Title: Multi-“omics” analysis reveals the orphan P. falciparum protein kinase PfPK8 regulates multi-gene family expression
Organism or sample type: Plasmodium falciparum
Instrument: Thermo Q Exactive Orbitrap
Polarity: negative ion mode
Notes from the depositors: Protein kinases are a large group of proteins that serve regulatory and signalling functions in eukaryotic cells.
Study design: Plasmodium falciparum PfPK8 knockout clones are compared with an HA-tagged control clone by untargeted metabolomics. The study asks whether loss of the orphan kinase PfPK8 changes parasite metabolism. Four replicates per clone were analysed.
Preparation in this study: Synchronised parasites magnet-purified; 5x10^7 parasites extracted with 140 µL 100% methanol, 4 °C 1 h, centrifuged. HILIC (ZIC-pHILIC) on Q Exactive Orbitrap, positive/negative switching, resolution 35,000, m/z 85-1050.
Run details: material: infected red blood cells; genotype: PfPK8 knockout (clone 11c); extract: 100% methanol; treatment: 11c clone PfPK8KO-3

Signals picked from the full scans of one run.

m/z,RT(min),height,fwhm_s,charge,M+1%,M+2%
434.095,12.82,5.0e4,8,-,-,-
295.984,12.82,4.8e4,6,-,-,-
187.109,12.82,4.6e4,15,-,-,-
176.056,12.84,2.9e5,20,1,8,-
449.113,12.84,6.2e4,8,-,-,-
255.997,12.84,5.4e4,8,-,-,-
233.031,12.84,5.2e4,8,-,-,-
238.025,12.85,3.4e5,8,1,14,31
263.071,12.85,7.3e4,16,-,-,-
260.007,12.85,5.4e4,9,-,-,-
112.994,12.87,4.0e5,17,-,-,-
347.101,12.87,8.3e4,15,-,-,-
115.040,12.87,8.1e4,80,-,-,-
290.088,12.88,2.6e5,14,1,13,-
383.123,12.90,3.6e5,10,1,25,-
421.078,12.90,4.8e4,9,-,-,-
391.155,12.92,2.0e5,11,1,24,-
399.096,12.92,1.3e5,10,1,24,-
159.066,12.92,1.2e5,38,-,-,-
405.104,12.92,9.1e4,9,1,23,-
373.208,12.92,7.7e4,13,1,16,-
193.072,12.92,7.6e4,34,-,-,-
127.897,12.92,5.1e4,49,-,-,-
218.023,12.93,1.9e5,13,1,13,6
540.053,12.93,4.6e4,40,-,-,-
242.041,12.95,1.3e5,12,-,-,-
258.015,12.95,6.4e4,15,-,-,-
229.156,12.95,5.9e4,47,-,-,-
123.902,12.96,3.6e5,161,-,-,-
125.900,12.96,2.4e5,122,-,-,-
191.067,12.96,1.3e5,15,-,-,-
431.154,12.96,1.1e5,12,-,-,-
679.503,12.96,7.0e4,37,-,-,-
103.999,12.96,5.9e4,60,-,-,-
187.061,12.96,5.8e4,16,-,-,-
473.200,12.96,4.7e4,27,-,-,-
112.975,12.98,2.5e5,4,-,-,-
131.046,12.98,1.0e5,16,-,-,-
180.081,12.98,6.1e4,11,-,-,-
99.045,12.98,5.1e4,51,-,-,-
627.409,12.98,5.1e4,11,1,38,-
193.051,12.98,4.8e4,54,-,-,-
112.994,13.00,3.1e5,11,-,-,-
452.332,13.01,3.5e5,63,-,-,-
241.156,13.01,1.6e5,69,-,-,-
214.145,13.01,5.8e4,44,-,-,-
412.147,13.01,4.6e4,11,-,-,-
197.055,13.03,7.7e4,15,-,-,-
157.051,13.03,4.8e4,48,-,-,-
122.025,13.03,4.7e4,16,-,-,-
311.100,13.05,5.3e4,12,-,-,-
662.102,13.08,2.0e5,36,-,-,-
268.105,13.08,1.9e5,13,-,-,-
741.499,13.08,1.4e5,38,-,-,-
312.082,13.08,9.6e4,12,-,-,-
210.088,13.08,5.6e4,15,-,-,-
211.001,13.10,9.5e4,14,-,-,-
112.977,13.11,3.2e5,21,-,-,-
364.118,13.11,1.9e5,12,-,-,-
664.117,13.11,1.4e5,13,1,27,-
399.250,13.11,1.2e5,67,-,-,-
250.081,13.11,1.1e5,15,-,-,-
340.059,13.11,5.6e4,16,-,-,-
116.960,13.13,1.4e5,63,-,-,-
147.030,13.13,1.3e5,115,-,-,-
632.172,13.13,1.1e5,71,-,-,-
226.164,13.13,9.3e4,74,-,-,-
122.968,13.13,9.2e4,35,-,-,-
206.047,13.13,5.3e4,27,-,-,-
487.254,13.15,1.5e5,13,-,-,-
160.949,13.15,7.7e4,41,-,-,-
251.065,13.15,4.7e4,30,-,-,-
511.111,13.16,2.8e5,12,1,16,-
112.994,13.16,2.6e5,7,-,-,-
112.974,13.16,1.4e5,6,-,-,-
228.124,13.16,7.9e4,65,-,-,-
112.972,13.16,7.3e4,12,-,-,-
475.149,13.16,6.0e4,20,-,-,-
663.105,13.16,5.5e4,36,-,-,-
646.107,13.18,1.5e5,13,1,24,-
144.976,13.18,1.1e5,62,-,-,-
524.059,13.18,5.0e4,13,-,-,-
452.038,13.18,4.9e4,12,-,-,-
184.968,13.19,5.0e4,28,-,-,-
288.120,13.21,5.9e4,13,-,-,-
143.035,13.21,5.4e4,57,-,-,-
473.311,13.21,4.6e4,33,-,-,-
223.798,13.21,4.6e4,14,-,-,-
112.994,13.23,2.4e5,6,-,-,-
242.187,13.23,7.7e4,63,-,-,-
510.268,13.23,5.4e4,13,-,-,-
516.231,13.24,2.2e5,15,1,27,-
143.083,13.24,1.6e5,68,-,-,-
345.141,13.24,7.3e4,18,-,-,-
100.986,13.26,2.8e5,67,-,-,-
213.161,13.26,1.3e5,73,-,-,-
204.913,13.26,5.5e4,21,-,-,-
138.942,13.26,5.1e4,29,-,-,-
188.939,13.26,4.9e4,29,-,-,-
369.251,13.27,8.4e4,64,1,25,-
257.612,13.27,6.2e4,12,-,-,-
289.068,13.27,5.2e4,15,-,-,-
262.076,13.27,4.7e4,27,-,-,-
200.174,13.27,4.6e4,37,-,-,-
533.106,13.29,5.2e4,38,-,-,-
858.844,13.31,4.5e4,13,2,87,-
164.039,13.32,1.7e5,9,-,-,-
350.042,13.32,1.3e5,21,-,-,-
635.142,13.32,9.0e4,16,-,-,-
453.335,13.32,5.6e4,61,-,-,-
90.971,13.32,5.0e4,33,-,-,-
344.033,13.34,1.4e5,19,1,8,-
309.109,13.34,8.4e4,15,-,-,-
112.995,13.36,1.7e5,7,-,-,-
253.081,13.36,1.3e5,12,-,-,-
444.247,13.36,1.3e5,16,1,23,-
613.160,13.36,1.2e5,18,-,-,-
306.114,13.36,8.6e4,5,-,-,-
472.108,13.36,6.7e4,37,-,-,-
909.604,13.36,6.6e4,11,1,49,-
382.550,13.36,5.1e4,14,-,-,-
630.274,13.38,3.7e5,14,1,31,-
314.634,13.38,8.7e4,15,-,-,-
360.153,13.41,8.2e4,14,-,-,-
683.435,13.41,7.6e4,16,-,-,-
131.035,13.41,7.4e4,68,-,-,-
471.105,13.42,3.2e5,48,-,-,-
218.078,13.42,1.2e5,13,-,-,-
412.031,13.42,1.2e5,47,1,24,-
306.039,13.42,8.5e4,14,-,-,-
766.109,13.42,8.4e4,14,1,29,-
306.105,13.42,7.9e4,10,-,-,-
633.175,13.42,5.0e4,22,-,-,-
211.084,13.44,4.2e5,15,1,8,-
306.090,13.44,7.5e4,14,-,-,-
619.237,13.44,5.9e4,13,1,20,-
112.997,13.47,8.2e4,8,-,-,-
697.103,13.47,5.3e4,12,-,-,-
346.011,13.49,2.0e5,16,-,-,-
218.067,13.49,1.5e5,12,-,-,-
1022.185,13.49,7.6e4,13,1,46,-
578.162,13.49,5.2e4,9,-,-,-
675.122,13.50,1.8e5,17,1,24,-
558.146,13.50,7.2e4,12,-,-,-
157.087,13.50,5.2e4,18,-,-,-
384.012,13.52,1.9e5,16,1,15,-
307.034,13.52,1.7e5,12,-,-,-
592.141,13.52,1.3e5,9,-,-,-
798.392,13.52,1.2e5,13,-,-,-
1024.560,13.52,9.8e4,15,1,52,-
424.033,13.52,7.8e4,14,-,-,-
818.168,13.52,7.1e4,15,-,-,-
737.081,13.52,6.8e4,10,-,-,-
230.022,13.52,5.6e4,13,-,-,-
134.048,13.54,3.2e5,14,-,-,-
1040.181,13.54,2.2e5,10,1,42,15
1062.163,13.54,1.1e5,10,1,53,-
211.001,13.54,1.1e5,14,-,-,-
731.076,13.54,1.0e5,10,-,-,-
1000.203,13.54,1.0e5,12,1,60,-
390.020,13.54,9.7e4,15,-,-,-
444.031,13.54,9.0e4,15,-,-,-
172.524,13.54,8.9e4,9,-,-,-
715.101,13.55,3.6e5,12,1,26,4
248.033,13.55,1.9e5,14,-,-,-
386.036,13.55,9.9e4,15,-,-,-
595.097,13.55,7.5e4,12,-,-,-
86.514,13.55,6.2e4,12,-,-,-
213.017,13.55,5.8e4,11,-,-,-
96.966,13.55,4.6e4,14,-,-,-
799.396,13.57,5.5e4,14,-,-,-
730.177,13.58,4.1e5,11,1,31,-
557.143,13.58,1.1e5,18,-,-,-
369.041,13.58,1.1e5,16,1,25,-
622.152,13.60,3.2e5,9,1,20,9
112.994,13.60,2.1e5,8,-,-,-
346.091,13.60,1.9e5,6,-,-,-
345.999,13.60,1.6e5,6,-,-,-
752.160,13.60,7.2e4,11,-,-,-
366.131,13.60,6.3e4,13,-,-,-
349.063,13.60,4.8e4,11,-,-,-
257.078,13.62,9.3e4,12,-,-,-
241.012,13.62,5.1e4,11,-,-,-
345.984,13.62,4.7e4,15,-,-,-
487.253,13.63,2.4e5,14,1,20,-
493.110,13.63,1.0e5,15,-,-,-
103.015,13.63,7.6e4,72,-,-,-
542.114,13.65,3.3e5,12,1,17,-
471.147,13.65,1.4e5,10,1,20,-
405.096,13.65,1.1e5,14,-,-,-
564.096,13.65,9.6e4,8,-,-,-
301.152,13.65,5.0e4,9,-,-,-
112.999,13.65,4.6e4,12,-,-,-
112.977,13.66,2.5e5,11,-,-,-
195.032,13.66,1.8e5,8,-,-,-
195.075,13.66,1.2e5,9,-,-,-
346.113,13.66,1.1e5,9,-,-,-
515.091,13.66,1.0e5,13,-,-,-
245.089,13.66,6.9e4,14,-,-,-
246.035,13.66,5.1e4,3,-,-,-
